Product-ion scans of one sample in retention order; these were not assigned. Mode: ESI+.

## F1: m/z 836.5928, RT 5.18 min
[184.073,12] [651.535,2] [778.541,100] [818.604,2] [836.597,43].

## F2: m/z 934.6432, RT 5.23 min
[219.168,1] [415.176,4] [471.237,6] [527.303,8] [563.231,2] [581.237,4] [583.362,2] [619.285,3] [637.303,8] [639.425,2] [675.353,5] [693.363,12] [726.511,1] [731.411,8] [749.430,20] [750.425,1] [787.484,2] [805.489,6] [843.544,1] [861.557,2] [876.624,2] [899.611,1] [899.649,1] [934.644,100].

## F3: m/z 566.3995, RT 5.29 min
[85.100,2] [91.055,2] [119.085,31] [227.108,21] [264.268,1] [278.248,2] [305.151,14] [344.103,2] [345.185,70] [423.231,12] [431.277,3] [437.193,2] [471.328,6] [548.507,5] [548.540,3] [549.320,4] [549.344,9] [549.388,2] [564.575,1] [566.399,100].

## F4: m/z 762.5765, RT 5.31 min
[184.073,16] [704.524,100] [762.576,23].

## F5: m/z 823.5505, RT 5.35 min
[184.073,4] [339.290,85] [365.309,4] [387.289,56] [389.306,2] [651.533,6] [705.520,3] [764.456,3] [787.542,3] [805.532,3] [805.562,3] [823.555,100].

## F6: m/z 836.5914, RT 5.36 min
[184.073,12] [651.525,8] [778.539,100] [818.600,3] [836.596,40].

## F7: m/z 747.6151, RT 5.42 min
[184.073,21] [301.141,2] [575.504,6] [689.559,100] [747.612,18].

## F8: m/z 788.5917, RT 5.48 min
[184.073,14] [599.503,17] [603.531,2] [730.539,100] [771.520,2] [788.586,24].

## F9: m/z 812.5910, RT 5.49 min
[184.073,14] [626.525,3] [627.527,15] [754.540,100] [812.585,33].

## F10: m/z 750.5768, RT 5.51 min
[184.074,18] [565.508,3] [692.524,100].

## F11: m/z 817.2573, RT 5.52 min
[184.074,12] [313.275,11] [314.277,7] [337.275,3] [338.281,4] [339.288,59] [340.293,47] [363.292,42] [364.295,49] [365.308,4] [366.307,4] [389.306,10] [390.311,12] [627.510,2] [628.536,10] [730.538,100] [759.568,3] [782.538,14] [799.567,3] [800.551,54] [817.257,21].

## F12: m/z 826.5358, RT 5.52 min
[146.981,1] [184.074,4] [621.490,1] [643.468,15] [767.463,15] [768.559,1] [808.587,9] [826.541,100].

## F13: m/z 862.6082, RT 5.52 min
[184.073,10] [804.554,100] [862.607,26].

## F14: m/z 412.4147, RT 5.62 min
[71.085,1] [85.071,1] [137.134,1] [184.071,2] [212.236,32] [227.199,20] [230.247,11] [347.181,2] [377.391,1] [395.346,1] [395.388,12] [412.414,100].

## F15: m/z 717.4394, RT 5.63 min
[59.063,3] [184.073,100] [699.579,30] [717.444,58].

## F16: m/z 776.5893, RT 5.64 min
[184.073,18] [339.290,15] [340.293,15] [718.538,100] [776.578,41].

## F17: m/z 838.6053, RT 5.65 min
[184.073,11] [653.546,5] [780.554,100] [838.604,23].

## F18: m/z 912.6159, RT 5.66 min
[184.073,9] [635.539,48] [781.567,2] [854.568,100] [895.567,16] [912.618,34].

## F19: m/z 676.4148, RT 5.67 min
[91.055,2] [119.086,20] [184.075,3] [227.112,1] [267.139,3] [282.278,8] [345.185,21] [423.231,33] [463.270,2] [535.472,11] [541.315,12] [581.332,1] [616.173,2] [641.535,1] [659.413,1] [674.236,1] [676.412,100].

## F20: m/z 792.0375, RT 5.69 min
[184.074,26] [339.291,100] [603.540,3] [757.540,7] [775.552,24].

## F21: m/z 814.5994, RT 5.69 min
[184.074,23] [629.548,2] [756.558,100] [814.600,100].

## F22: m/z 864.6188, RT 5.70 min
[184.073,12] [806.572,100] [864.614,42].

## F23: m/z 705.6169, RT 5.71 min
[86.098,3] [125.000,6] [184.073,100] [185.076,58] [186.077,31] [687.572,12] [703.331,5].

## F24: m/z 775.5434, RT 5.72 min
[184.073,5] [339.290,100] [341.308,6] [589.531,9] [590.521,44] [603.537,8] [703.554,3] [703.585,7] [757.569,5] [775.539,84].

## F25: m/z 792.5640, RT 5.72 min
[184.073,17] [337.272,1] [339.289,51] [341.308,2] [603.530,2] [705.587,2] [757.527,3] [775.551,12] [792.557,100].

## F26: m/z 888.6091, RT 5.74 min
[184.071,4] [611.539,100] [628.534,2] [830.567,36] [871.567,36] [888.603,17].

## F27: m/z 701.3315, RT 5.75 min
[184.073,100] [560.478,48] [560.497,14].

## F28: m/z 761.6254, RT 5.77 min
[184.073,24] [576.508,3] [703.577,100] [761.625,15].

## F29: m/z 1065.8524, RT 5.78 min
[184.074,13] [542.488,4] [666.483,12] [703.574,100] [704.578,19] [725.560,57] [726.557,15] [1065.849,18].

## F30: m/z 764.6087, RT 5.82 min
[184.074,19] [577.520,2] [578.525,3] [579.527,17] [623.505,15] [706.540,100].

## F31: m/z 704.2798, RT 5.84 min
[125.000,5] [184.073,100] [185.077,38] [686.569,11] [702.326,5].

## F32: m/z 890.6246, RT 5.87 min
[184.072,10] [628.539,3] [629.542,3] [630.546,6] [755.311,2] [832.584,24] [869.378,2] [873.388,100] [874.403,3] [890.627,67].

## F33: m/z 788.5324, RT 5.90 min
[184.073,4] [361.272,2] [603.535,73] [647.504,52] [730.537,3] [788.538,100].

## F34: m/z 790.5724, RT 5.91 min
[184.073,25] [369.352,5] [605.538,3] [732.554,100] [790.579,81].

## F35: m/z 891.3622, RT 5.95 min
[184.071,7] [185.075,1] [415.143,1] [614.550,2] [629.538,1] [630.560,1] [631.543,5] [754.523,1] [790.597,1] [806.564,2] [807.541,3] [808.574,5] [808.629,2] [832.548,2] [832.582,2] [832.618,2] [833.589,54] [848.596,1] [874.403,4] [891.353,100].

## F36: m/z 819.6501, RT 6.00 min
[184.073,18] [732.552,100] [761.587,2].

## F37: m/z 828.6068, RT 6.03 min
[184.073,21] [623.506,9] [627.534,4] [629.544,7] [645.486,89] [769.480,100] [770.571,19] [825.924,4].

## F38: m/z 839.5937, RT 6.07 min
[653.551,15] [654.553,100].

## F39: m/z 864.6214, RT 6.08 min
[184.073,13] [522.522,7] [540.533,15] [654.547,2] [679.567,63] [723.526,3] [782.576,5] [806.569,100].

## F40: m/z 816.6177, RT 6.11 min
[184.074,28] [341.307,3] [627.536,33] [629.550,2] [631.552,5] [733.564,2] [758.571,100] [782.578,6] [783.579,6] [799.545,4].

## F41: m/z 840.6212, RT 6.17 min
[184.073,11] [653.550,13] [654.555,19] [655.559,100] [699.533,2] [782.572,93].

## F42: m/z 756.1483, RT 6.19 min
[184.073,100] [185.077,22] [186.078,8] [615.538,3].

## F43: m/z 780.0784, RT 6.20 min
[146.981,3] [184.073,57] [185.075,3] [575.503,6] [591.535,100] [597.486,25] [639.534,5] [721.478,36] [722.564,4] [758.572,10] [759.583,3] [763.548,8].

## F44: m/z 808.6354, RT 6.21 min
[86.097,5] [125.000,11] [166.063,2] [184.073,100] [184.857,7] [184.963,5] [185.066,7] [185.168,5] [496.339,2] [522.357,6] [526.328,3] [625.520,2] [806.007,24].

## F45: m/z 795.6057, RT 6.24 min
[184.073,100] [185.075,15] [186.078,9] [313.268,3] [314.275,3] [339.288,10] [340.292,12] [341.304,8] [342.308,9] [623.505,7] [625.503,3] [625.527,3] [626.523,26] [627.522,4] [654.546,10] [747.490,6] [758.583,4] [759.562,5] [760.565,6] [778.560,10] [781.555,6] [782.565,7] [783.586,3] [784.588,39] [785.588,15].

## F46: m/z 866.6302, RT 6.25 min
[184.073,16] [681.575,3] [808.587,100] [866.630,71].

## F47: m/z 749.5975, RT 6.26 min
[133.100,3] [184.073,68] [185.076,29] [186.077,20] [187.081,3] [203.179,5] [204.182,3] [269.227,4] [270.229,3] [291.291,3] [359.259,10] [360.262,11] [361.275,89] [362.278,100] [363.253,5] [387.291,11] [388.263,83] [389.266,62] [390.278,8] [391.280,5] [463.300,3] [484.283,8] [485.290,10] [564.536,5] [607.515,6] [608.513,92] [731.523,13] [747.157,5].

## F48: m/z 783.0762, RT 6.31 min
[184.073,100] [185.077,15].

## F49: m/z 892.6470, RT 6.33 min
[184.073,17] [834.603,100] [835.606,2] [892.646,96].

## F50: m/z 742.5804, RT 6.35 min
[184.073,15] [313.274,3] [314.279,4] [599.500,8] [600.506,11] [601.515,100].

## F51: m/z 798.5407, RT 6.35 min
[184.073,100] [185.077,24] [186.077,8] [385.275,28] [414.279,14] [544.340,7] [612.545,5] [613.556,88] [657.511,5] [657.539,6] [766.581,5] [781.568,6] [796.042,4].

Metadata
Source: Mus musculus
Study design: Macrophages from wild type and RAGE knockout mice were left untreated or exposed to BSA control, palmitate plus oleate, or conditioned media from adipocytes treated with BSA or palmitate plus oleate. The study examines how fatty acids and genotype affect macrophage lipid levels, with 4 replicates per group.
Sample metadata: method: QTOF positive mode; genotype: wild type; material: macrophages
Study: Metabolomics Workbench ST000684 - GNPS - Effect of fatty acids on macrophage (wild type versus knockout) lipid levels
